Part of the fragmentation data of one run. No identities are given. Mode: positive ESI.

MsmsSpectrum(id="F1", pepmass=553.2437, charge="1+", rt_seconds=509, mzs=np.array([495.162,469.140,535.289,536.140,492.993,369.222,508.056,508.938,387.115,534.426,498.147,433.095,471.083,538.738,395.221,435.756,491.044,521.389,497.260,410.327,437.227,478.249,494.024,496.108,464.138,545.591,399.127,279.245,444.916,511.232,455.317,206.089,351.353,423.364,284.990,419.106]), intensities=np.array([100,45,26,13,13,8,7,6,5,5,4,4,4,3,3,3,3,3,3,3,3,3,3,3,3,2,2,2,2,2,2,2,2,2,2,2]))

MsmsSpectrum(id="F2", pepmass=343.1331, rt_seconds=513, mzs=np.array([223.026,105.028,221.044,325.198,243.093]), intensities=np.array([100,34,23,6,2]))

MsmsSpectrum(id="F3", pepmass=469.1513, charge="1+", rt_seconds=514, mzs=np.array([451.188,409.135,452.312,381.136,460.728,410.460,371.208,433.358,411.296,426.975,384.342,436.400,339.179,365.060,437.787,329.148,395.181,434.205,343.730,367.278,333.380,437.075,376.319,299.268,413.416,231.141,406.001,407.875,361.893,370.302,263.165,265.277,425.257,346.907,387.110,189.114]), intensities=np.array([100,79,33,27,26,25,19,17,16,16,15,13,12,10,10,9,9,9,8,8,8,8,8,8,8,7,7,6,6,6,5,5,5,5,5,5]))

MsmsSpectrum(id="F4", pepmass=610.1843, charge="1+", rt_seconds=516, mzs=np.array([355.069,221.084,285.009,149.045,299.061,281.050,400.984,239.094,415.037,418.993,344.976,225.042,167.056,266.998]), intensities=np.array([100,27,24,18,16,13,11,10,8,6,5,3,3,2]))

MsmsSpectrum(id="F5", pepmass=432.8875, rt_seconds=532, mzs=np.array([320.894,322.876,387.179,318.957,377.112,210.894,208.960,415.328,414.345,388.167,279.016]), intensities=np.array([100,68,24,12,11,9,9,6,5,4,3]))

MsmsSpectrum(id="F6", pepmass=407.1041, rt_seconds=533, mzs=np.array([351.017,389.316,347.030,388.289,375.175,390.336,362.967,344.070,372.260,365.926,371.211,283.190,319.247,398.792,361.305,304.290,227.111,177.150,365.022,343.103,350.312,267.207,351.965,259.114,305.289]), intensities=np.array([100,22,9,9,9,9,7,5,5,5,4,4,4,3,3,3,3,3,3,3,3,3,3,3,2]))

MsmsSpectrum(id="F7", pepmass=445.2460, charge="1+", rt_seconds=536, mzs=np.array([429.158,428.526,436.841,427.512,400.983,369.131,413.154,385.098,426.889,181.046,381.195,341.042,329.278,309.111,386.124,429.840,400.022,123.054,223.205,326.363,347.146,283.115,374.357,345.031,357.276,295.072,323.790,387.294,249.185]), intensities=np.array([100,30,14,14,10,9,8,8,7,7,6,6,6,5,4,4,4,3,3,3,3,3,3,3,3,2,2,2,2]))

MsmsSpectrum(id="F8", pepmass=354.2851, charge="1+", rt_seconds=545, mzs=np.array([175.001,103.039,337.280,336.295]), intensities=np.array([100,99,60,9]))

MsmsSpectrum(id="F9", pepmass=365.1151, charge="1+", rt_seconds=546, mzs=np.array([347.123,337.151,305.146,347.923,329.136,320.852,307.206,333.342,177.146,249.282,248.211,247.122,297.120,170.192,178.947,239.082,274.258,262.309,232.972,265.150,319.169,223.179,356.018,304.330,123.102,203.083,260.071,269.939,245.094,325.798,306.154,287.258,334.776,301.764,283.063,318.212]), intensities=np.array([100,41,15,14,11,11,9,7,7,7,6,5,5,5,5,5,4,4,4,4,4,4,3,3,3,3,3,3,3,3,3,2,2,2,2,2]))

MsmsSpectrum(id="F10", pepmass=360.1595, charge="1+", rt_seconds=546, mzs=np.array([200.142,262.875,284.170,133.913,95.107,118.857,241.235,258.010,108.954,189.867]), intensities=np.array([100,71,69,69,67,66,63,63,56,52]))

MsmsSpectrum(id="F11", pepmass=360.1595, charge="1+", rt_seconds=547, mzs=np.array([342.283,299.823,240.071,341.334,343.149,221.119,325.225,300.928,343.981,261.992,274.973,163.033,332.104,317.129,315.901,307.169,298.279,278.284,200.126,259.184,287.183,224.247,247.745,222.262,302.353,315.168,327.055,241.257,257.252,214.101,290.268,261.275,319.784,183.050,207.981,309.866]), intensities=np.array([100,41,41,32,31,30,30,18,17,16,14,14,13,13,13,12,11,11,10,8,8,8,7,7,7,6,6,6,6,6,6,5,5,5,4,4]))

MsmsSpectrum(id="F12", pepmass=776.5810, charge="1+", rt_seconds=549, mzs=np.array([591.641,732.559,719.306,691.578,716.996,759.597,716.321,741.641,644.056,758.498,573.154,668.660,686.545,712.618,493.296,512.286,733.375,587.719,636.568,658.336,356.969,550.612,494.521,477.188,398.291,606.346,338.419,257.147,714.210,350.089,625.594,690.456,327.849,768.720,740.293]), intensities=np.array([100,16,15,12,12,12,10,5,5,5,5,5,5,5,5,4,4,4,4,4,4,3,3,3,3,3,3,3,3,2,2,2,2,2,2]))

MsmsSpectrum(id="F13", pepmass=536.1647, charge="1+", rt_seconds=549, mzs=np.array([299.061,281.051,149.045,344.976,415.036,167.055,359.028,221.084,223.063,225.042,326.965,341.016,239.095,412.103,184.073,147.066,355.070]), intensities=np.array([100,85,77,38,18,18,16,13,10,8,8,7,5,3,3,2,2]))

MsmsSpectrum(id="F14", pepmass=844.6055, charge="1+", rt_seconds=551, mzs=np.array([659.720,757.667,826.717,746.711,810.848,827.422,797.392,826.095,813.690,640.498,816.574,815.040,781.518,251.001,399.277,785.942,562.378,480.534,808.239,590.489,828.033,619.556,658.383,560.218,704.328,803.172,835.715,697.226]), intensities=np.array([100,16,11,9,9,8,6,6,6,6,5,4,4,4,4,3,3,3,3,3,3,3,3,2,2,2,2,2]))

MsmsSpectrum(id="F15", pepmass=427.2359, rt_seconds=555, mzs=np.array([269.186,287.267,129.078,409.210,410.276,315.319,111.082,366.989]), intensities=np.array([100,26,14,10,4,3,3,2]))

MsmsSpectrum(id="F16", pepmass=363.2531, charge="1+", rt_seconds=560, mzs=np.array([247.000,99.060,345.142,265.174,148.952,303.011,346.205,305.078,195.117,241.074,304.034,251.183,281.055,245.169,302.320]), intensities=np.array([100,29,29,21,20,8,5,5,3,3,3,3,3,2,2]))

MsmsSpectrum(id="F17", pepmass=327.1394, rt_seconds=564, mzs=np.array([105.005,223.049,250.923,205.044,309.151,267.102,207.140,174.910,253.227]), intensities=np.array([100,37,26,16,15,5,4,4,3]))

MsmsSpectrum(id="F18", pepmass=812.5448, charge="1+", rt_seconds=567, mzs=np.array([207.952,605.623,725.566,714.607,627.586,794.482,795.606,645.888,777.520,727.301,454.294,785.448,768.350,569.565,530.391,482.589,624.453,724.491,608.349,751.074,528.466,343.261,750.221,726.467,683.247,341.252,527.385,766.416,781.043,776.342,356.142,661.444]), intensities=np.array([100,90,87,56,42,15,8,7,7,6,5,5,4,4,4,4,4,3,3,3,3,3,3,2,2,2,2,2,2,2,2,2]))

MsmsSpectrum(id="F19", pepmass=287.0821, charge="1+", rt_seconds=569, mzs=np.array([177.110,269.177,270.314,227.022,231.194,245.245,225.068,175.085,212.992,243.087,241.217,255.228]), intensities=np.array([100,29,9,9,7,7,6,4,3,3,3,2]))

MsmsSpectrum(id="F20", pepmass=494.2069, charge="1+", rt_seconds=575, mzs=np.array([477.268,476.268,434.190,408.975,451.142,464.052,475.396,482.687,459.188,435.110,448.427,431.135,449.978,412.114,452.179,328.866,320.264,347.940,433.213]), intensities=np.array([100,20,14,4,4,4,3,3,3,3,3,3,3,2,2,2,2,2,2]))

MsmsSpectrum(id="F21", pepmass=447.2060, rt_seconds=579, mzs=np.array([391.154,447.204,353.199,289.177,141.029,307.118,335.121,297.123,429.208]), intensities=np.array([100,73,64,8,5,4,4,3,2]))

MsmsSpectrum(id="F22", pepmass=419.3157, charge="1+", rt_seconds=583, mzs=np.array([275.095,127.071,293.141,401.135,149.004,402.240,359.145,374.904,410.950,334.080,355.433,377.055,341.344,265.331,376.031,297.178,309.322,392.096,356.907]), intensities=np.array([100,58,39,25,11,9,8,5,3,3,3,3,2,2,2,2,2,2,2]))

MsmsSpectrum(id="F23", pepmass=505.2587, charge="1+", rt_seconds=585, mzs=np.array([447.205,108.044,149.044,353.188,349.094,449.179,487.354,491.075,485.296,481.476,201.832,389.389,205.177,253.804,143.108]), intensities=np.array([100,77,9,7,7,6,6,6,6,6,6,5,5,5,5]))

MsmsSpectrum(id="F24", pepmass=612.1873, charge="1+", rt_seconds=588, mzs=np.array([357.067,355.070,221.084,356.070,595.159,149.045,285.010,539.094,299.060,287.007,223.081,301.058,286.012,407.001,402.982,239.094,281.050,417.038,222.084,241.091,283.047,300.062,371.174,169.009,229.909,569.160,246.195,253.759,163.917,556.596,365.757,503.651,258.131,250.209]), intensities=np.array([100,58,34,34,30,26,23,19,16,16,15,14,13,13,13,12,11,11,10,9,8,6,6,6,5,5,5,5,5,5,4,4,4,4]))

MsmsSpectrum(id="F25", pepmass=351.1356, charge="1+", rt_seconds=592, mzs=np.array([333.243,290.878,305.339,306.276,307.010,221.087,310.282,293.225,315.072,334.057,309.148,265.765,219.021,269.167,236.950,178.973,242.017,196.923,249.018,99.137,259.234,228.000,274.859,166.889]), intensities=np.array([100,31,30,22,20,17,13,13,13,11,11,11,9,8,8,7,7,7,6,6,5,5,5,5]))

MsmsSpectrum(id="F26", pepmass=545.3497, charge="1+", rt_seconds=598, mzs=np.array([485.217,527.274,545.342,528.303,502.156,351.194,487.270,489.349,460.196,509.062,483.074,533.597,447.360,536.478,486.336,461.099,255.285,508.076,381.309,484.013,510.539,542.020,509.810,529.909,455.389,471.305,501.290,451.361,425.307,517.352,354.321,414.333,503.051,519.101,313.283,512.124]), intensities=np.array([100,98,77,53,32,31,27,25,23,23,21,21,21,20,19,18,17,17,14,13,13,13,12,11,10,10,9,9,8,8,8,8,8,8,8,7]))

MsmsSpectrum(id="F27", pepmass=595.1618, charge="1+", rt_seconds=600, mzs=np.array([539.076,565.187,577.356,578.183,537.193,576.527,535.004,509.279,406.938,415.238,579.061,550.919,403.198,566.240,532.777,559.187,540.256,510.289,518.546,535.998,513.030,280.974,521.115]), intensities=np.array([100,25,16,16,10,8,7,6,6,4,4,4,3,3,3,2,2,2,2,2,2,2,2]))

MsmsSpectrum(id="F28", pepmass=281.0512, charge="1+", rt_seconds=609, mzs=np.array([263.175,222.962,153.199,253.119,137.072,245.247,235.290,205.045,206.982,220.200,225.079,181.097,246.132,203.107,133.036,175.074,262.210,151.095,165.102,143.015,129.102,264.135,211.095,152.175,169.067,218.150,238.198,125.107]), intensities=np.array([100,19,15,12,11,11,10,9,8,8,7,6,6,6,6,5,4,4,4,3,3,3,2,2,2,2,2,2]))

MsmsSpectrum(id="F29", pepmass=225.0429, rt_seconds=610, mzs=np.array([207.136,209.042,105.040,208.068,147.138,179.140,183.152,189.219,165.098,137.110,113.110,167.041,169.213,197.075,121.035,129.051,195.248,145.072,151.092,171.147]), intensities=np.array([100,95,68,13,12,10,10,9,7,7,5,5,4,4,4,4,3,2,2,2]))

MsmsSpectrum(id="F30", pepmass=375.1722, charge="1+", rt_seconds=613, mzs=np.array([319.109,375.172,263.046]), intensities=np.array([100,57,44]))

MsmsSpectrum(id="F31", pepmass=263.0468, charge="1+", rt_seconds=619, mzs=np.array([245.139,217.166,105.041,207.127,165.117,149.120,123.099,246.135,256.021,227.200,221.142,205.108,219.189,161.131,203.127,175.129,235.224,190.186,179.115,159.049,189.197,146.193,151.132,203.855]), intensities=np.array([100,13,12,10,8,8,7,6,6,5,3,3,3,3,3,3,3,3,3,2,2,2,2,2]))

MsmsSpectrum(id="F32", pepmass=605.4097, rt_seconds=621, mzs=np.array([547.412,546.388,587.493,265.296,588.667,509.253,545.242,267.099,560.950,520.188,562.270,596.075,575.866,542.229,586.852,529.119,597.401,570.632]), intensities=np.array([100,16,8,8,5,5,4,4,4,3,3,3,3,3,3,2,2,2]))

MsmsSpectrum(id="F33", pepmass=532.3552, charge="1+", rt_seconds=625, mzs=np.array([487.295,431.247,515.372]), intensities=np.array([100,21,4]))

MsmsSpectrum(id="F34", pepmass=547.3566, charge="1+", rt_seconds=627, mzs=np.array([487.230,515.211,538.457,530.359,529.328,504.130,528.613,488.345,489.346,503.120,371.080,516.965,165.031,363.320,491.233,432.237,462.710]), intensities=np.array([100,23,21,13,11,7,7,6,5,5,4,4,3,3,3,2,2]))

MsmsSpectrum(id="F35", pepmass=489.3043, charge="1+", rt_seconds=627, mzs=np.array([377.178,376.175,320.112,321.115,319.109,375.172,264.050,265.051,433.241,263.047]), intensities=np.array([100,68,45,40,15,11,8,7,6,4]))

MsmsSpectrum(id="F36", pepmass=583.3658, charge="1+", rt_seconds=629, mzs=np.array([525.307,527.153,523.224,565.259,566.237,574.757,519.126,571.208,349.236,561.759,540.809,550.566,401.362,509.279,322.191,552.238,357.104,469.250,567.134,499.157,510.509,437.828,537.505,386.016,354.995,381.236,484.380,341.131,440.340,414.344,498.132,446.386,398.473,485.193,245.223,387.447]), intensities=np.array([100,37,33,33,26,23,21,10,10,9,8,8,7,7,7,7,7,6,6,6,5,5,5,5,5,5,5,5,5,4,4,4,4,4,4,3]))

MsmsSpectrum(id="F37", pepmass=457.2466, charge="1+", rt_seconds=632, mzs=np.array([439.319,440.354,425.261,397.295,360.086,333.266,343.377,229.220,357.436,373.276,325.295,342.153,302.773,372.113,411.178,156.994,421.457,383.292,253.277,271.335,399.297,419.201,413.352,379.055,321.166,416.069,257.224,304.103,330.157,339.209,256.264,140.027,415.307,428.311]), intensities=np.array([100,53,48,35,33,29,28,24,24,22,21,20,18,18,18,16,16,16,14,14,14,13,13,11,10,10,10,9,9,9,8,7,6,5]))

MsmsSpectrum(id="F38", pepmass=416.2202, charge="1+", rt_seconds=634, mzs=np.array([399.188,360.109,398.410,400.956,400.196,373.166,297.228,314.327,374.973,385.320,285.065,357.208,342.120,329.088,393.387,301.002,353.413,125.141,200.187,335.044,329.914,225.146,213.153,273.255,327.213,384.227,381.107,235.242,294.123,315.209,361.205,310.181,256.203,333.113,376.071,176.995]), intensities=np.array([100,25,16,16,12,12,11,11,11,10,9,9,8,7,6,6,5,5,5,5,5,5,4,4,4,4,4,4,4,4,3,3,3,3,3,3]))

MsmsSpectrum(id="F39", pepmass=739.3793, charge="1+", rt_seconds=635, mzs=np.array([545.357,253.027,721.666,722.569,695.182,681.424,641.384,720.878,489.449,680.369,679.239,547.234,703.338,666.393,652.421,730.121,704.382,634.442,265.254,609.064,730.997,550.476,677.549,461.220,457.371,623.832,509.051,567.522,510.441,709.094,610.822,479.348,569.653]), intensities=np.array([100,24,17,17,9,8,7,6,6,6,4,4,4,4,4,4,4,4,3,3,3,3,3,3,3,3,3,3,2,2,2,2,2]))

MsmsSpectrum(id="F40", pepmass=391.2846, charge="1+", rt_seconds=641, mzs=np.array([148.953,279.095,113.088,261.176,166.978,375.039,149.850,251.161,295.171,335.192,278.151,317.327,347.689]), intensities=np.array([100,99,34,28,13,6,4,4,3,3,3,3,2]))

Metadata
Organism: Homo sapiens
Acquired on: LTQ Orbitrap Velos
This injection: extract: MPLEx chloroform/methanol, organic phase (lipids); treatment: mock infection; method: lipidomics LC-MS/MS, positive mode, C18 column, LTQ Orbitrap Velos; time: 12 h; material: cultured lung cells, lipid extract; strain: Calu-3
Title: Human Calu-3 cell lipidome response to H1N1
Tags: omics, lipidomics, H7N9
